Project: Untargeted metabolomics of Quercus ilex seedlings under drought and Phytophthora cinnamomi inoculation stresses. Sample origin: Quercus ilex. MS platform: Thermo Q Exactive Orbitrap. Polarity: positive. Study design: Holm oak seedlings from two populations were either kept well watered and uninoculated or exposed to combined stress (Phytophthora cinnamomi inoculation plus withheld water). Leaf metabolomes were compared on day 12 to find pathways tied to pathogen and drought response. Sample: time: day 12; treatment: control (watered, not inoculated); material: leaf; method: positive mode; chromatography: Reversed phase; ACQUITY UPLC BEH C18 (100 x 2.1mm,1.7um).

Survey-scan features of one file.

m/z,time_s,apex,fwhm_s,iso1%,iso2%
844.5869,400,1.4e6,2,-,-
293.1013,400,1.3e6,4,-,-
333.1902,400,8.9e6,4,17,-
350.2168,400,7.2e6,4,16,-
441.2087,400,6.6e6,5,21,-
171.1376,400,6.6e6,4,10,-
137.1322,400,3.9e6,5,10,-
611.2453,400,3.8e6,3,-,-
417.1422,400,3.1e6,4,-,-
315.1797,400,2.7e6,4,-,-
193.0857,400,2.3e6,6,-,-
529.2248,400,2.0e6,7,29,-
561.2298,400,1.8e6,5,35,-
272.2216,400,1.8e6,3,-,-
131.0489,400,1.5e6,8,-,-
371.1474,400,1.4e6,5,-,-
455.1880,400,1.4e6,10,-,-
378.2478,400,1.2e6,3,-,-
529.1666,400,1.2e6,3,-,-
399.2710,401,8.4e6,4,23,-
229.1794,401,5.3e6,4,-,-
413.2138,401,4.3e6,4,-,-
129.0543,401,1.8e6,30,-,-
525.1935,401,1.6e6,5,-,-
443.1883,401,1.5e6,4,-,-
391.2319,401,1.3e6,3,-,-
379.3047,402,6.8e6,6,21,-
251.1612,402,4.6e6,6,14,-
265.1405,402,1.9e6,4,-,-
607.2137,402,1.5e6,3,-,-
135.0801,403,4.8e6,4,-,-
391.1356,403,4.1e6,3,-,-
173.1321,403,2.6e6,5,-,-
254.2110,403,2.6e6,5,-,-
293.1059,403,2.4e6,3,-,-
386.1801,403,1.2e6,3,-,-
149.1322,404,7.7e6,4,11,-
197.1897,404,6.6e6,4,-,-
179.1790,404,6.5e6,4,-,-
355.1539,404,2.6e6,4,-,-
163.1478,404,2.5e6,6,-,-
357.2605,404,1.8e6,5,-,-
557.1988,404,1.3e6,3,-,-
239.2000,404,1.2e6,8,-,-
247.1300,404,8.2e6,3,-,-
473.2349,404,6.8e6,4,25,-
501.2298,404,5.7e6,4,27,-
123.1165,404,4.4e6,5,10,-
526.3213,404,3.7e6,3,25,-
147.1165,404,2.9e6,6,-,-
165.1271,404,2.7e6,5,-,-
547.3443,404,2.6e6,5,31,-
200.1641,404,2.0e6,4,-,-
117.0908,404,1.9e6,33,-,-
237.1481,404,1.8e6,4,-,-
609.2509,404,1.7e6,4,-,-
377.2527,404,1.5e6,3,-,-
254.1722,404,1.4e6,4,-,-
451.2528,404,1.1e6,4,-,-
203.1792,405,8.3e6,6,15,-
423.2345,405,6.3e6,4,22,-
573.2509,405,4.8e6,5,31,-
221.1896,405,3.0e6,5,16,-
553.1881,405,2.6e6,3,-,-
505.2036,405,2.4e6,4,-,-
418.2791,405,2.0e6,3,-,-
519.1848,405,2.0e6,9,28,-
273.0752,405,1.6e6,4,-,-
391.1722,405,1.2e6,6,-,-
483.2192,405,1.2e6,5,-,-
227.1637,406,8.4e6,3,-,-
249.1457,406,8.3e6,3,-,-
196.0026,406,5.3e6,335,-,-
151.1114,406,2.7e6,5,-,-
485.2347,406,2.5e6,5,23,-
153.0907,406,2.2e6,4,-,-
195.1348,406,1.7e6,6,-,-
559.2713,406,1.7e6,5,28,-
311.1161,406,1.3e6,3,-,-
442.3268,406,1.3e6,3,-,-
341.1376,406,1.2e6,5,-,-
425.2138,406,1.1e6,4,-,-
397.1831,407,4.0e6,4,17,-
229.1195,407,3.7e6,3,-,-
555.2766,407,2.7e6,9,37,-
835.3134,407,2.4e6,3,46,17
464.3085,407,1.9e6,3,-,-
523.1777,407,1.7e6,6,24,-
175.1478,408,7.8e6,4,15,-
109.1010,408,7.1e6,5,9,-
119.0853,408,6.3e6,4,-,-
193.1196,408,4.5e6,4,-,-
459.2192,408,4.3e6,4,-,-
256.2266,408,4.1e6,3,-,-
201.1635,408,2.2e6,4,-,-
439.2295,408,2.2e6,5,-,-
529.2610,408,2.0e6,4,-,-
276.2529,408,1.5e6,3,-,-
295.1214,408,1.4e6,3,-,-
550.3211,408,1.4e6,9,30,-
545.2560,408,7.5e6,4,28,-
480.2430,408,5.0e6,3,22,-
251.0853,408,3.2e6,5,26,-
158.1536,408,2.7e6,3,-,-
507.1828,408,2.4e6,3,26,-
315.0705,408,1.9e6,3,-,-
508.2380,408,1.1e6,4,-,-
399.2348,409,2.4e6,4,-,-
523.2740,409,2.2e6,4,-,-
334.2588,409,2.2e6,3,-,-
361.2942,409,1.7e6,10,22,-
540.3015,409,1.6e6,4,-,-
595.1435,410,3.4e6,4,34,-
221.1143,410,1.6e6,3,-,-
481.3021,410,1.6e6,3,-,-
103.0704,410,1.3e6,3,-,-
307.2627,410,1.1e6,8,-,-
617.1255,410,1.1e6,4,-,-
199.1326,410,1.0e6,4,-,-
525.3622,411,2.6e6,4,29,-
486.8626,411,1.4e6,4,-,-
475.8711,411,1.1e6,4,69,-
497.1984,412,1.0e7,6,25,-
492.2429,412,3.8e6,5,23,-
527.2456,412,2.0e6,6,32,-
545.1622,412,1.3e6,5,-,-
417.1536,412,1.3e6,6,-,-
137.1322,412,5.1e6,4,12,-
455.2237,412,2.8e6,4,29,-
547.3445,412,2.4e6,9,-,-
297.1369,412,2.0e6,4,-,-
457.2039,412,2.0e6,4,-,-
209.1142,412,1.9e6,4,-,-
484.1862,412,1.4e6,5,-,-
833.2976,412,1.3e6,4,-,-
125.0959,412,1.2e6,5,-,-
397.2192,412,1.2e6,5,-,-
244.1903,413,6.8e6,4,-,-
295.1875,413,4.5e6,3,-,-
588.3005,413,3.5e6,4,37,-
225.1481,413,3.2e6,4,-,-
563.2114,413,3.1e6,3,29,-
413.2138,413,2.8e6,4,-,-
499.2147,413,2.5e6,10,22,-
498.2302,413,2.4e6,3,-,-
473.2351,413,1.9e6,4,-,-
305.1142,413,1.4e6,3,-,-
571.2733,413,1.4e6,4,-,-
607.2714,413,1.4e6,7,-,-
591.2401,413,1.3e6,6,42,-
655.1646,413,1.1e6,3,-,-
203.1792,414,8.1e6,4,18,-
147.1165,414,5.0e6,4,-,-
641.2558,414,5.0e6,3,30,-
233.1168,414,3.8e6,4,-,-
272.2215,414,3.4e6,3,-,-
585.1931,414,3.3e6,3,28,-
291.1198,414,3.1e6,4,-,-
283.1536,414,2.9e6,4,-,-
163.1114,414,2.8e6,4,-,-
399.2710,414,2.7e6,9,-,-
251.1274,414,1.8e6,5,-,-
211.0962,414,1.7e6,9,-,-
167.1427,414,1.5e6,8,-,-
604.4034,414,1.3e6,3,-,-
355.1723,414,1.1e6,5,-,-
511.2141,414,1.1e6,6,-,-
423.2346,415,8.8e6,4,24,-
543.2403,415,4.6e6,6,28,-
149.0958,415,3.9e6,19,11,-
221.1896,415,3.5e6,5,-,-
418.2792,415,3.0e6,3,-,-
239.2001,415,2.8e6,7,-,-
205.1221,415,1.1e6,5,-,-
433.2061,416,8.5e6,4,23,-
450.2326,416,7.6e6,4,22,-
236.0800,416,2.9e6,4,23,-
521.1622,416,2.8e6,3,-,-
231.1351,416,1.9e6,4,-,-
267.1562,416,1.5e6,4,-,-
492.2222,416,1.3e6,4,-,-
471.2197,416,1.2e6,3,-,-
383.1670,417,1.8e6,4,-,-
226.1797,417,1.8e6,3,-,-
545.1987,417,1.7e6,6,-,-
581.2562,417,1.1e6,3,-,-
351.1409,417,7.6e6,4,18,-
255.0899,417,2.6e6,4,-,-
543.2193,417,1.4e6,3,-,-
454.1812,417,1.3e6,4,-,-
346.1854,417,1.2e6,3,-,-
595.1437,417,1.1e6,4,-,-
553.2615,417,1.1e6,10,-,-
225.1845,418,4.5e6,4,-,-
137.0959,418,3.9e6,4,-,-
149.1322,418,3.6e6,4,-,-
297.2032,418,1.6e6,4,-,-
221.1532,418,1.5e6,3,-,-
295.1215,418,1.4e6,3,-,-
461.1986,418,1.3e6,3,-,-
175.1478,419,7.5e6,5,15,-
516.2434,419,2.7e6,5,-,-
441.2088,419,2.1e6,4,-,-
145.0857,419,1.2e6,5,-,-
335.1330,419,1.2e6,4,-,-
551.2090,420,8.8e6,3,29,-
683.2663,420,5.2e6,3,40,-
661.2844,420,3.7e6,3,38,-
243.0880,420,3.6e6,5,26,-
246.2060,420,2.3e6,4,-,-
678.3111,420,2.3e6,3,-,-
397.2193,420,1.5e6,4,-,-
833.2978,420,1.4e6,3,-,-
350.1192,420,1.4e6,3,-,-
487.2505,420,1.2e6,4,-,-
417.1537,420,1.2e6,5,-,-
274.2372,420,1.2e6,4,-,-
303.0859,420,1.1e6,3,-,-
513.1934,421,7.8e6,3,21,-
508.2381,421,2.9e6,4,30,-
481.2037,421,2.0e6,4,-,-
1040.7441,421,5.3e6,3,66,19
567.2401,421,2.6e6,6,29,-
528.8582,421,2.4e6,3,73,-
501.2307,421,2.2e6,5,26,-
189.1270,421,2.1e6,4,-,-
617.2584,421,1.6e6,3,-,-
489.2088,421,1.6e6,3,-,-
515.2454,421,1.5e6,4,-,-
643.3289,421,1.0e6,5,-,-
255.0899,422,9.4e6,4,-,-
287.1161,422,6.8e6,4,-,-
639.2400,422,2.0e6,3,-,-
93.0697,422,1.7e6,5,-,-
270.0544,422,1.7e6,3,-,-
273.0627,422,1.6e6,3,-,-
271.1386,422,1.3e6,3,-,-
229.0855,422,1.3e6,8,-,-
273.1005,422,1.2e6,3,-,-
277.1770,422,1.2e6,9,-,-
227.1253,422,1.2e6,4,-,-
266.1723,422,1.1e6,4,-,-
233.1507,423,7.1e6,4,13,-
171.1376,423,5.7e6,4,13,-
477.2321,423,3.4e6,4,-,-
641.2557,423,1.9e6,3,-,-
553.2248,423,1.9e6,4,-,-
291.1198,423,1.4e6,6,-,-
258.0932,423,1.3e6,3,-,-
253.1793,423,1.1e6,4,-,-
494.2590,423,1.1e6,4,-,-
231.1351,424,8.4e6,7,15,-
455.2243,424,3.3e6,4,24,-
523.2141,424,2.6e6,4,-,-
539.2267,424,2.5e6,6,-,-
579.2193,424,2.4e6,5,30,-
549.2297,424,2.1e6,4,-,-
557.2365,424,1.9e6,3,-,-
574.2639,424,1.2e6,5,49,-
591.2767,424,1.2e6,9,-,-
363.3098,425,5.7e6,4,22,-
237.1456,425,5.2e6,4,-,-
539.2817,425,5.0e6,4,29,-
215.1638,425,4.3e6,3,-,-
317.1953,425,3.1e6,4,-,-
483.2192,425,2.5e6,3,25,-
244.0957,425,2.2e6,4,-,-
631.2010,425,1.9e6,4,31,-
533.1874,425,1.7e6,4,-,-
557.2562,425,1.5e6,4,-,-
291.2677,425,1.5e6,4,-,-
81.0696,425,1.3e6,4,-,-
461.2373,425,1.1e6,4,-,-
235.1664,426,7.8e6,4,-,-
139.1115,426,7.2e6,4,10,-
137.1322,426,6.1e6,4,13,-
579.3128,426,1.7e6,6,28,-
125.0959,426,1.5e6,4,-,-
551.2458,426,1.3e6,3,-,-
111.0802,426,1.2e6,5,-,-
111.1166,426,1.2e6,3,-,-
559.2716,426,1.1e6,7,-,-
191.1427,426,9.6e6,7,16,-
543.2403,426,4.0e6,6,-,-
527.2454,426,3.4e6,4,22,-
221.1532,426,1.5e6,4,-,-
401.2866,427,9.1e6,6,19,-
423.2346,427,4.1e6,4,23,-
221.1896,427,4.1e6,4,16,-
393.1876,427,3.8e6,3,-,-
351.1409,427,2.2e6,4,-,-
179.1790,427,2.1e6,3,-,-
413.2141,427,1.6e6,4,-,-
418.2791,427,1.3e6,3,-,-
197.1897,427,1.1e6,4,-,-
191.1039,428,4.9e6,3,-,-
455.1880,428,1.1e6,3,-,-
214.0892,429,1.9e6,92,-,-
515.2456,429,1.2e6,4,-,-
649.2818,430,6.9e6,4,39,-
151.1114,430,5.3e6,5,11,-
259.0808,430,2.1e6,6,-,-
644.3267,430,2.0e6,4,-,-
133.0489,430,1.9e6,2,-,-
533.2015,430,1.4e6,7,36,-
313.1640,430,1.3e6,6,-,-
947.4076,430,8.7e6,3,53,-
123.1166,430,8.6e6,5,12,-
614.3160,430,7.1e6,3,32,-
433.2061,430,5.0e6,4,23,-
482.1901,430,5.0e6,3,46,-
539.2266,430,4.4e6,3,32,-
415.1955,430,4.0e6,4,23,-
516.1279,430,3.6e6,4,23,-
283.1535,430,3.5e6,4,14,-
597.2894,430,3.2e6,4,36,-
291.0383,430,3.0e6,4,-,-
397.1849,430,2.9e6,4,-,-
501.1724,430,2.3e6,3,24,-
942.4525,430,2.2e6,3,-,-
508.2743,430,2.0e6,3,29,-
547.1688,430,2.0e6,3,-,-
163.0597,430,1.7e6,5,-,-
318.1219,430,1.4e6,4,-,-
379.1744,430,1.3e6,4,-,-
312.1284,430,1.3e6,3,-,-
260.0718,430,1.1e6,3,-,-
331.1745,430,1.1e6,5,-,-
363.3098,431,7.1e6,4,21,-
395.2034,431,2.4e6,4,-,-
309.2782,431,1.6e6,11,-,-
291.2678,431,1.6e6,12,-,-
443.2242,431,1.2e6,5,-,-
243.0880,433,7.1e6,3,26,-
149.0958,433,5.0e6,6,-,-
429.2110,433,1.9e6,5,-,-
531.1738,433,1.6e6,4,-,-
621.2875,433,1.4e6,3,-,-
275.1273,433,1.1e6,4,-,-
529.2611,434,4.4e6,6,26,-
249.1456,434,1.2e6,4,-,-
499.2506,434,1.0e6,5,-,-
545.3286,435,7.2e6,7,27,-
327.1585,435,4.8e6,3,20,-
559.2718,435,2.6e6,4,32,-
559.2507,435,2.0e6,4,39,-
513.2299,435,2.0e6,7,26,-
529.2038,435,1.8e6,4,-,-
147.0437,435,1.7e6,7,-,-
524.2484,435,1.4e6,4,-,-
295.1019,435,9.5e6,4,12,-
547.3444,435,9.5e6,9,-,-
533.1893,435,6.5e6,4,24,-
919.4496,435,4.9e6,3,47,-
183.1376,435,3.7e6,4,-,-
223.1299,435,3.4e6,4,-,-
468.2108,435,3.4e6,3,-,-
115.0387,435,2.8e6,4,-,-
81.0697,435,2.4e6,4,-,-
502.1486,435,2.4e6,4,28,-
85.0282,435,2.4e6,4,-,-
265.1042,435,2.2e6,3,-,-
475.2003,435,2.2e6,3,55,-
97.0282,435,2.2e6,5,-,-
571.2717,435,2.1e6,3,-,-
133.0490,435,1.9e6,4,-,-
933.4285,435,1.9e6,5,-,-
439.1932,435,1.9e6,6,-,-
129.0543,435,1.9e6,12,-,-
237.1845,435,1.8e6,11,-,-
463.2167,435,1.7e6,3,-,-
165.1271,435,1.6e6,5,-,-
631.3290,435,1.4e6,5,-,-
494.2952,435,1.4e6,3,-,-
113.0594,435,1.4e6,4,-,-
583.2714,435,1.4e6,4,-,-
201.1482,435,1.3e6,4,-,-
293.1355,436,7.5e6,5,15,-
343.2837,436,6.0e6,4,19,-
317.1954,436,4.7e6,4,18,-
325.2731,436,4.5e6,4,21,-
253.1429,436,3.7e6,5,14,-
307.2626,436,3.7e6,9,24,-
449.2376,436,3.3e6,4,24,-
244.0958,436,2.7e6,5,25,-
221.1532,436,2.1e6,3,-,-
271.1535,436,1.9e6,5,-,-
289.2521,436,1.8e6,10,-,-
235.1324,436,1.5e6,5,-,-
527.2091,436,1.3e6,4,-,-
397.2192,436,1.0e6,4,-,-
109.1010,437,6.2e6,4,-,-
187.1325,437,5.7e6,4,-,-
169.1219,437,4.7e6,5,-,-
345.2993,437,2.9e6,6,-,-
193.1195,437,2.9e6,4,-,-
399.2709,437,2.9e6,5,-,-
147.1165,437,2.4e6,6,-,-
361.2941,437,2.1e6,9,24,-
279.1562,437,2.0e6,4,-,-
